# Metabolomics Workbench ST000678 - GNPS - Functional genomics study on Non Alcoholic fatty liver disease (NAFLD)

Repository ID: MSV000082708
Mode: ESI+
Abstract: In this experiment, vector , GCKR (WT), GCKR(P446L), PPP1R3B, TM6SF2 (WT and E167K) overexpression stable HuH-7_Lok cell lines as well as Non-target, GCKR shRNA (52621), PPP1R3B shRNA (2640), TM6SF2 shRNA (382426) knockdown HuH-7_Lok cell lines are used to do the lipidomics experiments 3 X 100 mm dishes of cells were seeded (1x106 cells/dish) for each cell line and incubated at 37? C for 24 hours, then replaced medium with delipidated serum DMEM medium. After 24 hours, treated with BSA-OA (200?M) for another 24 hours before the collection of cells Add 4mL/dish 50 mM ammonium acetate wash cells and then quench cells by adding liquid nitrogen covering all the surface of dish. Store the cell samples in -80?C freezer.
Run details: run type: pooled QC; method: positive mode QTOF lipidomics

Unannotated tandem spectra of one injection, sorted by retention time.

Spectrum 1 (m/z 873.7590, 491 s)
peak 184.073 40
peak 185.077 9
peak 186.077 6
peak 815.703 100

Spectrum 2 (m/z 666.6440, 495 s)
peak 313.273 6
peak 314.277 8
peak 315.281 5
peak 339.288 7
peak 340.293 12
peak 341.299 11
peak 342.309 6
peak 364.293 4
peak 365.302 6
peak 366.309 6
peak 367.295 10
peak 392.324 6
peak 393.328 6
peak 395.314 5
peak 631.558 100
peak 648.630 7
peak 649.568 23

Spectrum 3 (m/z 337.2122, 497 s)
peak 59.063 100
peak 279.098 4
peak 337.214 56

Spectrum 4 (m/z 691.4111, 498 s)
peak 299.274 6
peak 300.277 6
peak 301.140 6
peak 317.284 11
peak 318.286 11
peak 339.290 65
peak 340.294 58
peak 365.305 4
peak 366.308 5
peak 391.321 36
peak 392.325 50
peak 413.267 18
peak 655.564 4
peak 656.570 100
peak 673.578 4
peak 674.581 97
peak 691.415 6

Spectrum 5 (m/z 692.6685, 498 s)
peak 59.062 5
peak 299.275 4
peak 300.279 5
peak 301.142 4
peak 317.286 6
peak 318.289 10
peak 319.291 5
peak 339.290 38
peak 340.293 56
peak 341.298 30
peak 366.308 5
peak 391.320 18
peak 392.323 44
peak 393.328 34
peak 413.272 11
peak 414.270 16
peak 577.519 7
peak 656.570 4
peak 657.575 98
peak 675.586 100

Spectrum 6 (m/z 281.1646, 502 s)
peak 149.023 57
peak 150.026 80
peak 151.028 100
peak 206.091 8
peak 207.092 20
peak 281.164 23

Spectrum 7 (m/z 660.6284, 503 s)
peak 262.254 6
peak 276.268 21
peak 294.282 4
peak 624.608 12
peak 642.617 100
peak 660.620 61

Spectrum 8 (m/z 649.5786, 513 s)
peak 262.253 17
peak 263.256 13
peak 264.269 9
peak 265.272 7
peak 613.611 12
peak 631.620 100

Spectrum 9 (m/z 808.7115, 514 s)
peak 184.073 16
peak 264.269 27
peak 278.284 21
peak 491.401 12
peak 508.412 12
peak 509.388 12
peak 509.419 36
peak 519.440 77
peak 521.458 100
peak 535.437 28
peak 537.452 46
peak 545.449 20
peak 547.470 45
peak 549.488 64
peak 563.473 49
peak 575.503 37
peak 591.504 15
peak 603.540 16
peak 625.529 16
peak 628.637 31
peak 646.652 14
peak 688.523 21
peak 748.548 37
peak 749.514 28
peak 765.579 19
peak 773.665 62
peak 773.695 14
peak 791.663 21

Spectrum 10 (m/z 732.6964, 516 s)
peak 59.063 7
peak 184.072 40
peak 338.269 2
peak 340.291 2
peak 386.352 2
peak 423.357 2
peak 433.339 2
peak 547.323 3
peak 591.531 3
peak 591.596 3
peak 647.619 3
peak 656.619 3
peak 656.661 2
peak 672.554 2
peak 672.601 3
peak 672.632 2
peak 674.620 2
peak 697.599 13
peak 714.540 3
peak 715.590 4
peak 715.612 3
peak 715.644 2
peak 732.692 100

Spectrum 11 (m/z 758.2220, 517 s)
peak 147.061 1
peak 147.073 1
peak 184.073 4
peak 207.030 1
peak 221.085 2
peak 267.001 1
peak 281.051 14
peak 326.966 1
peak 341.019 6
peak 355.068 4
peak 415.034 3
peak 429.087 7
peak 503.106 11
peak 673.630 1
peak 698.535 1
peak 741.196 1
peak 758.221 100

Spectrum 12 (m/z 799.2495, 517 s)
peak 59.064 7
peak 113.136 2
peak 149.022 7
peak 184.071 6
peak 184.080 1
peak 185.077 1
peak 231.176 1
peak 279.158 1
peak 391.288 24
peak 392.286 22
peak 392.303 4
peak 496.433 3
peak 535.475 3
peak 545.464 2
peak 579.510 3
peak 695.594 3
peak 695.631 1
peak 697.557 1
peak 698.588 4
peak 739.554 7
peak 740.495 2
peak 781.682 5
peak 799.251 100

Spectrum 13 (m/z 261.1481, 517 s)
peak 98.977 100
peak 99.976 24
peak 123.078 8
peak 140.004 19
peak 159.031 17
peak 160.000 24
peak 160.028 36
peak 200.063 7
peak 201.036 18
peak 226.165 11

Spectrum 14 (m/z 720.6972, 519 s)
peak 59.062 7
peak 88.112 1
peak 177.167 1
peak 184.072 1
peak 245.195 1
peak 312.260 1
peak 313.268 1
peak 339.279 1
peak 339.299 1
peak 340.292 4
peak 341.297 2
peak 346.314 1
peak 405.346 1
peak 419.342 1
peak 419.361 1
peak 420.357 4
peak 421.356 3
peak 423.360 4
peak 579.529 2
peak 605.542 2
peak 605.568 2
peak 633.648 1
peak 644.632 4
peak 684.606 1
peak 685.604 10
peak 703.616 10
peak 718.419 1
peak 720.694 100

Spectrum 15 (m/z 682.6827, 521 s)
peak 59.062 9
peak 339.292 5
peak 340.292 10
peak 341.290 5
peak 355.315 4
peak 367.323 4
peak 368.319 4
peak 381.326 7
peak 382.345 8
peak 383.337 11
peak 423.370 4
peak 496.274 6
peak 497.270 5
peak 497.289 5
peak 552.334 4
peak 553.334 12
peak 608.398 8
peak 609.396 18
peak 619.632 13
peak 637.633 5
peak 647.592 78
peak 664.450 4
peak 665.466 86
peak 665.577 20
peak 682.679 100

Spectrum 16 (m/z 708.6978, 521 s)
peak 59.062 8
peak 88.112 1
peak 383.306 2
peak 387.366 1
peak 409.337 1
peak 410.335 3
peak 411.345 2
peak 429.218 1
peak 430.240 2
peak 495.252 1
peak 495.277 2
peak 551.330 4
peak 603.519 2
peak 603.547 2
peak 607.393 3
peak 631.629 2
peak 632.648 2
peak 645.648 2
peak 650.656 2
peak 663.456 10
peak 663.626 2
peak 663.664 2
peak 673.583 2
peak 691.487 2
peak 691.570 1
peak 697.581 2
peak 706.472 2
peak 708.691 100

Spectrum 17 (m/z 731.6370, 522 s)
peak 174.136 6
peak 184.071 32
peak 354.310 10
peak 358.321 8
peak 367.332 8
peak 368.344 45
peak 384.324 6
peak 385.347 9
peak 418.330 9
peak 432.342 33
peak 449.374 6
peak 590.510 21
peak 612.611 14
peak 622.539 11
peak 630.607 7
peak 630.632 17
peak 646.563 15
peak 646.611 11
peak 671.419 11
peak 671.549 8
peak 671.598 19
peak 673.620 23
peak 696.566 19
peak 696.595 100
peak 713.653 12
peak 714.590 69
peak 714.617 83
peak 714.645 12

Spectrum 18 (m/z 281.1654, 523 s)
peak 121.029 5
peak 149.023 57
peak 150.026 74
peak 151.028 100
peak 206.090 7
peak 207.090 18
peak 281.165 23

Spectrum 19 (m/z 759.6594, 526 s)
peak 59.062 10
peak 146.160 1
peak 184.073 12
peak 185.076 5
peak 281.052 1
peak 410.320 1
peak 413.264 1
peak 618.550 1
peak 618.620 4
peak 618.655 1
peak 658.628 1
peak 724.633 1
peak 742.595 3
peak 742.628 1
peak 759.651 100

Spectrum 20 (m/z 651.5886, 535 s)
peak 252.267 4
peak 264.268 37
peak 265.272 29
peak 282.279 7
peak 283.282 6
peak 603.627 6
peak 615.627 21
peak 633.637 100

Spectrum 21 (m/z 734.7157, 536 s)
peak 59.062 6
peak 184.072 23
peak 265.252 3
peak 353.264 2
peak 381.300 8
peak 409.328 7
peak 435.347 17
peak 437.362 16
peak 463.378 35
peak 465.395 6
peak 491.404 21
peak 493.432 5
peak 519.442 15
peak 545.460 3
peak 547.472 36
peak 549.493 5
peak 573.486 6
peak 575.493 5
peak 601.517 13
peak 629.547 4
peak 632.630 3
peak 633.635 12
peak 657.569 3
peak 658.640 3
peak 699.605 13
peak 717.602 13
peak 717.627 5
peak 734.712 100

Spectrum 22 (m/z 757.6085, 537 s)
peak 59.060 6
peak 184.073 8
peak 185.078 6
peak 616.541 12
peak 656.648 12
peak 672.611 59
peak 672.637 59
peak 672.681 4
peak 675.558 8
peak 675.598 13
peak 695.563 15
peak 695.612 16
peak 699.582 100

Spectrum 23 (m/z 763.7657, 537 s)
peak 59.062 100
peak 88.112 51
peak 184.075 42
peak 185.077 18
peak 264.265 13
peak 447.315 40
peak 578.533 13
peak 658.641 42
peak 658.674 25
peak 676.640 9
peak 676.665 19
peak 703.562 17
peak 745.593 9
peak 746.668 9
peak 746.692 23

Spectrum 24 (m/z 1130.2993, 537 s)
peak 266.993 1
peak 281.053 3
peak 341.015 3
peak 355.068 10
peak 371.100 13
peak 429.086 6
peak 445.120 10
peak 503.108 2
peak 519.133 2
peak 1130.294 100

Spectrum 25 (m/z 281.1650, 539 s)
peak 149.023 53
peak 150.026 81
peak 151.028 100
peak 205.083 4
peak 206.091 7
peak 207.092 17
peak 281.165 26

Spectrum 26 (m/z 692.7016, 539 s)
peak 59.062 8
peak 280.293 2
peak 289.256 2
peak 301.142 15
peak 302.145 10
peak 341.304 4
peak 369.334 6
peak 391.324 3
peak 413.267 26
peak 414.269 36
peak 577.521 16
peak 634.660 3
peak 656.665 2
peak 657.581 7
peak 674.670 13
peak 675.594 4
peak 692.700 100

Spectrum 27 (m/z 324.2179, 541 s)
peak 86.098 3
peak 149.022 44
peak 195.118 2
peak 197.089 3
peak 205.084 21
peak 223.103 8
peak 279.110 6
peak 279.162 47
peak 282.160 2
peak 282.184 10
peak 307.177 2
peak 324.219 100

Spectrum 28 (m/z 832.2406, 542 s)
peak 147.065 1
peak 207.029 1
peak 221.084 4
peak 266.997 2
peak 281.052 7
peak 341.021 3
peak 355.070 22
peak 415.037 3
peak 429.093 4
peak 503.112 4
peak 577.129 2
peak 691.652 1
peak 772.605 2
peak 815.230 1
peak 832.244 100

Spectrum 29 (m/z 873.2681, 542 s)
peak 59.062 4
peak 184.073 3
peak 339.293 1
peak 563.491 1
peak 573.451 1
peak 573.480 1
peak 575.511 4
peak 576.495 1
peak 591.506 1
peak 601.489 1
peak 601.519 2
peak 602.480 1
peak 603.521 1
peak 603.538 1
peak 604.515 1
peak 688.617 1
peak 786.612 2
peak 813.487 1
peak 837.717 1
peak 838.717 1
peak 855.721 3
peak 855.761 2
peak 856.517 2
peak 856.697 1
peak 856.743 1
peak 870.440 1
peak 870.871 2
peak 873.262 100

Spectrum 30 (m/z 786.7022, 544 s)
peak 88.113 9
peak 184.072 100
peak 532.469 4
peak 786.700 88

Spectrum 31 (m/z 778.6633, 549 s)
peak 221.046 18
peak 461.289 5
peak 473.327 31
peak 491.340 6
peak 593.551 4
peak 725.621 7
peak 743.622 100
peak 761.623 14

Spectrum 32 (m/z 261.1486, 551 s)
peak 54.989 5
peak 83.000 7
peak 98.974 100
peak 99.982 24
peak 140.003 33
peak 141.004 31
peak 158.993 9
peak 159.032 16
peak 160.005 33
peak 160.031 37
peak 174.118 10
peak 201.060 20
peak 220.062 5
peak 243.099 23

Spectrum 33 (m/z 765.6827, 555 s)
peak 59.063 5
peak 88.113 8
peak 102.128 3
peak 103.131 1
peak 292.303 1
peak 492.423 2
peak 493.410 4
peak 494.424 3
peak 520.439 1
peak 521.433 3
peak 522.451 2
peak 550.475 1
peak 580.531 2
peak 580.566 1
peak 660.663 8
peak 664.659 2
peak 678.681 3
peak 680.615 14
peak 680.643 4
peak 683.604 1
peak 683.654 1
peak 703.589 4
peak 707.543 2
peak 741.609 2
peak 748.644 1
peak 748.698 2
peak 748.733 1
peak 765.676 100

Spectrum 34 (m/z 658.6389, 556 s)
peak 360.350 16
peak 640.627 100
peak 658.645 11

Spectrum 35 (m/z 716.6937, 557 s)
peak 59.062 11
peak 88.109 1
peak 369.005 1
peak 370.367 1
peak 429.299 1
peak 575.466 1
peak 575.506 11
peak 601.507 2
peak 601.534 3
peak 609.246 1
peak 639.297 1
peak 681.474 1
peak 681.561 2
peak 681.599 2
peak 699.500 1
peak 699.594 14
peak 716.687 100

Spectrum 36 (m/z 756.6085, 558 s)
peak 184.070 1
peak 236.237 2
peak 262.252 1
peak 264.267 4
peak 337.238 8
peak 372.367 1
peak 390.370 1
peak 397.291 1
peak 474.464 2
peak 502.499 2
peak 551.505 1
peak 615.545 1
peak 696.587 11
peak 720.711 1
peak 738.711 5
peak 756.609 100

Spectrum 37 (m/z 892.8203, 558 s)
peak 574.489 4
peak 575.502 100
peak 577.516 13
peak 592.500 9
peak 593.507 15
peak 601.516 5
peak 603.533 66
peak 604.538 9
peak 605.540 11
peak 857.756 55
peak 875.769 27

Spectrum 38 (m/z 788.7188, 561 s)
peak 184.072 51
peak 283.223 5
peak 311.258 12
peak 484.662 5
peak 489.392 21
peak 491.407 83
peak 493.423 8
peak 506.461 16
peak 508.468 6
peak 517.422 100
peak 518.428 6
peak 519.440 65
peak 521.450 5
peak 534.486 12
peak 545.455 82
peak 547.470 98
peak 571.467 5
peak 573.488 45
peak 575.496 8
peak 601.516 14
peak 603.536 9
peak 753.646 5
peak 771.648 30
peak 786.143 4

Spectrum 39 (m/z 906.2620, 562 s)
peak 59.064 1
peak 207.029 1
peak 221.084 3
peak 281.048 3
peak 295.104 1
peak 341.017 5
peak 355.068 12
peak 415.033 1
peak 429.088 16
peak 489.052 1
peak 503.105 2
peak 575.500 1
peak 577.129 1
peak 577.518 1
peak 589.518 4
peak 590.516 1
peak 603.536 4
peak 604.524 1
peak 605.553 1
peak 606.507 1
peak 617.551 1
peak 629.552 1
peak 635.522 1
peak 870.766 2
peak 871.767 3
peak 889.243 2
peak 889.782 2
peak 906.259 100

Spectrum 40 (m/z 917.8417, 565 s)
peak 575.502 14
peak 576.507 24
peak 599.506 7
peak 600.506 14
peak 601.518 4
peak 602.524 5
peak 603.535 37
peak 604.540 71
peak 617.514 36
peak 618.519 68
peak 627.536 4
peak 628.535 12
peak 630.552 5
peak 864.752 7
peak 882.766 100
peak 900.775 13

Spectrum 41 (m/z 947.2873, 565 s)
peak 59.063 4
peak 601.507 2
peak 601.526 2
peak 602.521 2
peak 603.543 1
peak 604.524 2
peak 883.769 6
peak 884.782 2
peak 911.740 2
peak 911.797 3
peak 930.821 2
peak 943.782 2
peak 947.288 100

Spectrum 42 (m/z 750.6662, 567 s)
peak 88.112 4
peak 423.353 2
peak 451.377 12
peak 453.394 3
peak 465.398 4
peak 477.393 5
peak 479.408 15
peak 481.419 8
peak 491.409 3
peak 493.421 4
peak 494.490 3
peak 504.510 2
peak 505.423 4
peak 507.439 10
peak 519.434 4
peak 521.457 6
peak 522.523 17
peak 533.457 5
peak 535.470 6
peak 540.535 6
peak 547.472 2
peak 549.485 3
peak 563.502 4
peak 575.501 3
peak 577.519 4
peak 715.646 4
peak 732.724 8
peak 750.668 100

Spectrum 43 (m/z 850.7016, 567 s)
peak 505.417 4
peak 522.528 14
peak 535.468 4
peak 549.494 12
peak 550.486 18
peak 551.464 70
peak 563.462 4
peak 563.502 19
peak 565.485 10
peak 575.502 8
peak 576.507 9
peak 577.510 100
peak 578.522 35
peak 579.494 7
peak 591.510 13
peak 603.540 4
peak 815.639 4
peak 815.673 8
peak 832.748 23
peak 833.695 26

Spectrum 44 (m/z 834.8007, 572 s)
peak 88.113 32
peak 521.455 15
peak 534.486 12
peak 535.488 27
peak 547.471 31
peak 549.485 100
peak 551.500 4
peak 575.501 57
peak 577.515 8
peak 603.535 13
peak 817.740 32

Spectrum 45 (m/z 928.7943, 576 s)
peak 313.273 1
peak 339.286 1
peak 575.487 1
peak 577.514 3
peak 589.514 1
peak 591.513 2
peak 593.268 1
peak 601.519 2
peak 603.537 5
peak 604.537 1
peak 605.519 8
peak 611.493 2
peak 615.538 1
peak 617.537 1
peak 619.522 1
peak 627.540 2
peak 629.511 10
peak 637.498 1
peak 641.545 1
peak 655.516 3
peak 770.646 1
peak 831.541 1
peak 893.641 1
peak 893.756 11
peak 895.735 1
peak 910.778 1
peak 911.779 7
peak 928.793 100

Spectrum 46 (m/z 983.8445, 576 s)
peak 59.063 2
peak 221.082 1
peak 223.080 1
peak 281.053 2
peak 282.052 2
peak 283.047 1
peak 341.016 1
peak 342.017 1
peak 355.071 2
peak 356.072 1
peak 357.065 2
peak 358.069 1
peak 429.085 2
peak 430.095 1
peak 431.088 3
peak 432.090 1
peak 503.106 2
peak 504.109 1
peak 505.105 2
peak 506.101 2
peak 507.097 1
peak 898.758 1
peak 923.774 1
peak 925.770 1
peak 925.806 1
peak 948.817 1
peak 967.244 1
peak 983.834 100

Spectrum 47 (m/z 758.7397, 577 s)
peak 184.073 22
peak 264.271 16
peak 374.379 19
peak 474.476 3
peak 502.502 11
peak 504.415 6
peak 544.439 4
peak 722.702 6
peak 740.728 77
peak 741.630 3
peak 758.733 100

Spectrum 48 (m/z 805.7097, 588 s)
peak 284.293 8
peak 505.424 14
peak 505.516 9
peak 506.427 23
peak 507.438 13
peak 508.445 20
peak 519.438 9
peak 520.443 16
peak 522.522 59
peak 523.526 100
peak 533.455 23
peak 534.456 46
peak 535.471 22
peak 536.473 44
peak 540.531 23
peak 541.537 40
peak 546.456 10
peak 547.469 12
peak 548.473 23
peak 560.471 7
peak 561.486 11
peak 562.490 25
peak 574.490 13
peak 575.498 7
peak 576.505 17
peak 590.519 8
peak 787.772 65
peak 788.673 11

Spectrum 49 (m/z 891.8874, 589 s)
peak 88.113 10
peak 311.249 1
peak 522.521 2
peak 547.472 7
peak 551.501 1
peak 573.484 1
peak 574.495 2
peak 575.510 1
peak 576.510 2
peak 577.518 5
peak 578.522 10
peak 591.501 4
peak 592.502 6
peak 593.516 1
peak 603.531 2
peak 604.542 6
peak 605.550 1
peak 606.551 1
peak 617.512 1
peak 618.503 1
peak 618.534 1
peak 619.526 1
peak 621.487 3
peak 622.491 1
peak 804.779 7
peak 809.659 2
peak 874.763 4
peak 891.885 100

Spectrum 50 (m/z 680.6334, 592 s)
peak 409.383 10
peak 439.204 4
peak 495.267 18
peak 551.327 19
peak 607.392 30
peak 663.453 100
peak 680.637 25

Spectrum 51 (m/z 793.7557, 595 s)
peak 285.243 5
peak 313.274 5
peak 493.427 31
peak 494.431 49
peak 495.443 17
peak 496.446 27
peak 519.442 25
peak 520.446 46
peak 521.458 58
peak 522.461 100
peak 523.473 7
peak 524.478 13
peak 547.474 25
peak 548.477 55
peak 549.489 47
peak 550.493 100
peak 575.503 12
peak 576.509 30
peak 577.521 14
peak 578.525 36
peak 776.684 8
